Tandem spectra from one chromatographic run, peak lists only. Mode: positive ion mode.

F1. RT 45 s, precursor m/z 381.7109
136.075 100
215.139 23
129.102 21
181.098 16
240.134 10
239.150 10
147.044 9
292.130 7
137.079 7
91.053 6

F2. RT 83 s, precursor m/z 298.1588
84.080 100
244.165 64
120.081 42
240.132 33
271.152 22
203.095 19
129.104 17
178.088 17
187.102 17
171.096 14

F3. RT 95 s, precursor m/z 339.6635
235.084 100
244.130 52
322.118 39
152.127 22
315.065 20
179.100 20
158.086 19
193.069 18
115.085 17
190.066 17

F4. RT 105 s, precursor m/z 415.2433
219.111 100
197.130 65
316.185 65
284.140 63
320.124 62
159.094 52
86.095 52
237.124 39
303.099 28
183.151 27

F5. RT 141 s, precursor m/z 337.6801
244.130 100
143.118 66
147.076 18
233.129 17
171.113 15
261.124 14
130.050 12
227.104 11
245.133 9
136.076 7

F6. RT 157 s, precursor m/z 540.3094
215.140 100
200.140 64
86.096 19
228.135 17
155.118 12
183.150 12
216.143 10
417.741 10
211.146 9
183.113 8

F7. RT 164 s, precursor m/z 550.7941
230.114 100
136.076 28
365.220 19
155.082 18
235.145 18
217.134 14
337.225 11
231.117 11
213.088 10
183.149 9

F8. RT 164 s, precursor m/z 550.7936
230.114 100
136.076 28
365.219 19
235.145 18
155.081 17
231.117 14
337.224 13
217.135 13
183.150 10
245.128 10

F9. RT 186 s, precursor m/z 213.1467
213.147 100
189.058 1
127.084 1
160.108 1
167.055 1
86.097 1
115.096 1
143.921 1
185.169 1
131.975 1

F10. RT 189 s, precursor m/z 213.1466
213.146 100
211.146 4
149.939 4
86.097 2
161.965 2
167.118 2
150.142 2
168.108 2
193.937 2
95.049 2

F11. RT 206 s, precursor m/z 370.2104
273.133 100
229.154 48
301.129 46
305.035 18
211.144 15
206.056 11
300.891 10
178.056 10
183.146 9
86.097 8

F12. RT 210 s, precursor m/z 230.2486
230.251 100
181.096 26
182.986 21
168.956 17
171.001 16
194.968 16
212.233 15
212.071 14
166.998 12
167.076 11

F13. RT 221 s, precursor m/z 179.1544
179.156 100
123.090 22
122.082 22
97.978 11
168.000 11
167.070 10
161.113 9
154.060 8
115.023 8
137.102 8

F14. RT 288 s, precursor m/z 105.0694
105.070 100
103.051 10

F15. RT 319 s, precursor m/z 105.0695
105.070 100
103.052 21

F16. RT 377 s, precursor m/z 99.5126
97.008 100
88.006 49
97.030 22
78.997 15
98.009 13
79.017 10

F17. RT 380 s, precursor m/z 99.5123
97.008 100
98.007 12
88.000 10
80.972 8

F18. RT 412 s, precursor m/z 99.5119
97.010 100
98.007 40
88.003 12
74.936 4

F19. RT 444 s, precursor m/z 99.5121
97.009 100
88.005 28
89.004 15
96.975 13

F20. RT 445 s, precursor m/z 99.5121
97.009 100
87.006 12
88.005 7
97.988 5
92.946 5

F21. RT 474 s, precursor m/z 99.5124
97.008 100
88.003 41
78.997 20
74.937 18

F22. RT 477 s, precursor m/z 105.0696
105.069 100
79.054 7

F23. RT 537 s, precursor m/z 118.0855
118.086 100
76.935 10

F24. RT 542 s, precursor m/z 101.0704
101.072 100
98.006 14

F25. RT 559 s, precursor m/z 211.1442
211.146 100
86.097 12
150.068 10
169.079 10
172.112 10
209.044 9
83.086 8
98.058 6
114.093 5

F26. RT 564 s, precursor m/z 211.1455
211.146 100
150.064 19
194.111 10
83.083 10
185.085 6
151.124 5

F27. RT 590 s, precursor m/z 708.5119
663.454 100
664.457 46
495.265 37
439.204 26
607.391 24
383.141 15
608.392 15
327.078 13
665.458 13
496.269 11

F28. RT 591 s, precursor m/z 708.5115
663.454 100
664.457 46
495.265 38
607.390 24
439.203 21
327.079 16
708.510 13
496.269 12
551.329 11
383.139 10

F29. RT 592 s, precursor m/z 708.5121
663.453 100
664.457 40
495.265 38
607.392 25
439.204 19
327.077 15
551.326 13
496.270 10
383.142 9
608.397 9

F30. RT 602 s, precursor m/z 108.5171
96.009 100
87.004 64
106.015 63
97.008 30
98.013 19
88.004 11
107.012 8
86.008 7
89.907 7
78.001 7

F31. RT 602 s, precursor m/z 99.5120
97.009 100
88.004 22
98.006 12
89.001 6
96.009 5
87.005 4
79.001 2

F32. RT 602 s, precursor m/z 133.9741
133.975 100
115.964 54
92.950 33
74.937 32
123.966 26
119.960 24
108.011 23
118.968 23
117.959 18
101.010 13

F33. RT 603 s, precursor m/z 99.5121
97.009 100
88.004 37
96.010 29
87.003 27
98.007 27
89.003 9
74.935 6
79.001 4
92.945 4
90.107 3

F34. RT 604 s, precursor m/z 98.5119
96.009 100
87.003 80
97.010 49
86.007 11
88.005 11
95.010 8
77.997 7
90.947 6
88.027 5
78.996 3

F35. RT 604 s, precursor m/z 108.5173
87.004 100
96.009 90
86.006 12
95.010 12
77.999 11
105.012 7
97.008 7
89.941 3
90.945 3
88.913 2

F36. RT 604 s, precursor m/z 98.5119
87.004 100
96.009 98
97.009 11
95.013 9
77.998 9
90.947 4
88.003 3
86.006 2
88.022 2

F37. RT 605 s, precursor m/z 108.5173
96.009 100
87.004 96
95.010 10
99.012 6
86.005 6
105.013 5
97.008 3
106.014 3
99.948 2
77.998 2

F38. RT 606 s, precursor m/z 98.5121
87.004 100
96.009 97
90.946 7
97.011 5
86.008 4
78.000 4
81.031 2

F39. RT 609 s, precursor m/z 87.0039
87.004 100
77.002 32

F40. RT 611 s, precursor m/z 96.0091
86.007 100
87.006 85
85.012 29
96.009 26
77.001 15
94.013 12
90.948 9

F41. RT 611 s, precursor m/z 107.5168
87.005 100
96.009 72
86.006 39
88.932 38
104.017 37
95.011 36
88.956 12
95.057 10
105.015 9
104.004 5

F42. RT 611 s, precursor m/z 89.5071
87.004 100
86.007 4
77.997 4

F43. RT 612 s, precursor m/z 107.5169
95.011 100
96.009 80
86.006 72
87.004 69
88.932 19
105.015 12
85.986 11
97.006 8
104.016 5

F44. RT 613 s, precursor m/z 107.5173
86.006 100
96.010 97
95.012 84
87.003 24
88.933 10
104.018 10
98.949 6

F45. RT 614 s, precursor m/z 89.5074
87.004 100
78.000 5
86.006 4

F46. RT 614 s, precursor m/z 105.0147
99.019 100
103.045 92
79.055 79
90.947 50

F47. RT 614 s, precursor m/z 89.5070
87.004 100
77.999 5
86.007 3

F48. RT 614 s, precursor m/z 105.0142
96.011 100
79.052 89
94.012 81
103.053 72
88.910 39
75.943 31

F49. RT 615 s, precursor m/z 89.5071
87.004 100
86.006 5
78.000 4

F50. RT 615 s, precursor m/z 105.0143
89.003 100
79.054 88
102.029 84
98.006 78
97.007 45

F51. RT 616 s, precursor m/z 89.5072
87.004 100
86.007 7
78.000 5

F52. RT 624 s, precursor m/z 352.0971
329.080 100
125.073 14
330.085 13
241.087 12
347.086 12
238.020 11
285.090 11
311.069 11
153.065 10
224.023 10

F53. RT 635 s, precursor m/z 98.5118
87.004 100
96.009 47
78.002 19
95.012 7
90.949 6

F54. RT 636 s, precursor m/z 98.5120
96.009 100
87.003 78
77.999 14
96.097 7

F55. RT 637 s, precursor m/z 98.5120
96.010 100
87.004 65
97.010 10
90.962 6
86.005 6
77.944 5
90.949 5
96.050 4
95.905 3
96.856 3

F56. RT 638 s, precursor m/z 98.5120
96.009 100
87.005 42
86.002 4
90.945 3
97.011 3

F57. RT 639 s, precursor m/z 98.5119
96.009 100
87.004 99
97.009 16
78.002 8
96.065 6
91.954 4
87.116 4

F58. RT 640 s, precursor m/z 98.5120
87.005 100
96.009 50
88.956 6
96.094 5
82.994 5

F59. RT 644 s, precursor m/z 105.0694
105.070 100
79.049 4

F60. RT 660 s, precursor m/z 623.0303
623.036 100
243.944 72
246.920 46
245.940 44
212.919 40
540.004 35
558.020 34
393.972 33
247.934 31
413.987 30

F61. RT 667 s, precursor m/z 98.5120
87.004 100
96.010 83
97.004 18
90.947 15
88.001 9
86.007 7

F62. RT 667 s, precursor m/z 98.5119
87.004 100
96.011 59
86.000 10
77.992 6

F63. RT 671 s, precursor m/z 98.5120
87.004 100
96.010 73
87.095 14

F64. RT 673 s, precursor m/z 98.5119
98.513 100
87.003 90
96.010 53
87.130 12
96.506 12
86.011 11

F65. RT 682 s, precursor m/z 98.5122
96.011 100
87.004 77
89.005 18
86.006 15
90.947 5

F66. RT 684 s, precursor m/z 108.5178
96.009 100
87.003 73
86.007 23
78.000 17
97.011 17
105.029 11
99.010 10
90.950 8
99.943 6
79.943 4

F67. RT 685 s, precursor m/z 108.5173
87.004 100
96.010 76
105.015 10
82.997 8
95.011 7
78.001 5
97.010 5
87.073 4
86.003 4
96.032 4

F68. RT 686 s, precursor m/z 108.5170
96.010 100
87.003 62
105.015 12
77.999 5
96.086 5
86.964 5
98.013 4
97.006 4
98.108 4
90.902 4

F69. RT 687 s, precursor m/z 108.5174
87.004 100
96.009 80
106.015 20
105.014 16
97.008 9
87.046 6
98.032 5
95.013 4
89.943 4
99.942 3

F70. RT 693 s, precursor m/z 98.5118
96.011 100
87.005 47
97.009 19
77.998 10

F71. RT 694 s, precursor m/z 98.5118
96.010 100
87.002 86
97.010 60

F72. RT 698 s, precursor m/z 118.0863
118.088 100
77.005 5
94.942 5
112.952 4
76.932 4
113.963 3
115.964 3

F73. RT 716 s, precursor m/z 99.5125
97.011 100
88.005 67
98.010 32
93.001 30
87.002 28

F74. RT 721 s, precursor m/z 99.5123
97.011 100
88.004 29
89.001 9
77.993 6
87.006 6
98.009 4
96.008 4

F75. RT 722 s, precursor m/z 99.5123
97.009 100
88.005 19
89.000 15
91.010 9
98.005 7
74.923 5

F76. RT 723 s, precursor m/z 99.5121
97.009 100
88.003 18
98.011 7
92.949 6
79.999 5
97.956 5
74.937 4
74.916 3

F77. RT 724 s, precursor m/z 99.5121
97.010 100
88.003 44
98.006 32
97.068 14
87.008 6
92.949 6

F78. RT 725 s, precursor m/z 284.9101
279.905 100
210.885 72
251.910 58
261.893 56
263.890 33
228.891 32
226.894 27
220.870 23
239.883 19
148.959 18

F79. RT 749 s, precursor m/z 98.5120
96.010 100
87.004 49
87.034 7
77.999 7
88.020 7
95.009 5

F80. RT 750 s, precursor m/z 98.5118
87.004 100
96.008 45
95.009 18
87.069 9
90.945 8
86.011 8

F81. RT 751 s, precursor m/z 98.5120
96.009 100
87.004 92
77.000 9
74.995 6
86.004 6
90.945 5
88.023 5
95.012 5
87.040 4

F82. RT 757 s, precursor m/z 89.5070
87.004 100
77.998 12
86.007 6
88.006 3
74.936 2

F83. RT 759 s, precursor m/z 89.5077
87.004 100
78.000 4
88.001 4
87.059 4
86.006 3
87.094 3
87.959 3
77.985 2

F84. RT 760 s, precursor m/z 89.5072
87.004 100
86.007 9
77.998 6
86.869 2

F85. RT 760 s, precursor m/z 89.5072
87.004 100
86.007 6
82.996 5
77.998 3
75.999 3
82.963 3
79.021 3
87.086 3
87.123 2
87.891 2

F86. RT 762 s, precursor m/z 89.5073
87.003 100
77.999 3
88.006 2
82.996 2

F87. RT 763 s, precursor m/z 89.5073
87.005 100

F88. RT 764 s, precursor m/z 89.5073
87.004 100
77.996 7
86.008 3

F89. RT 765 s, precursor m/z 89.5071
87.004 100
86.006 10
77.998 10

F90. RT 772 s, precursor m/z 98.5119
96.009 100
87.004 66
88.003 8
78.001 7
95.012 7
86.895 6
86.009 5
90.947 4
78.032 4

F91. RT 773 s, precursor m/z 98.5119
87.004 100
96.009 86
77.997 17
95.012 15
90.947 10
86.976 9
85.999 8
88.006 7
88.892 6
91.949 5

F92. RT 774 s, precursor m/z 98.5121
87.004 100
96.009 73
89.937 9
97.006 7
91.009 6

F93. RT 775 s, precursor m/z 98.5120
87.004 100
96.008 42
77.999 15
90.935 7
90.949 7
77.001 6
96.076 6

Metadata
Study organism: Escherichia coli
Mass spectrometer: maXis 4G
This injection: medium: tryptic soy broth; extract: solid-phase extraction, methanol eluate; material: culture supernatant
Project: AMG Bloom Attack
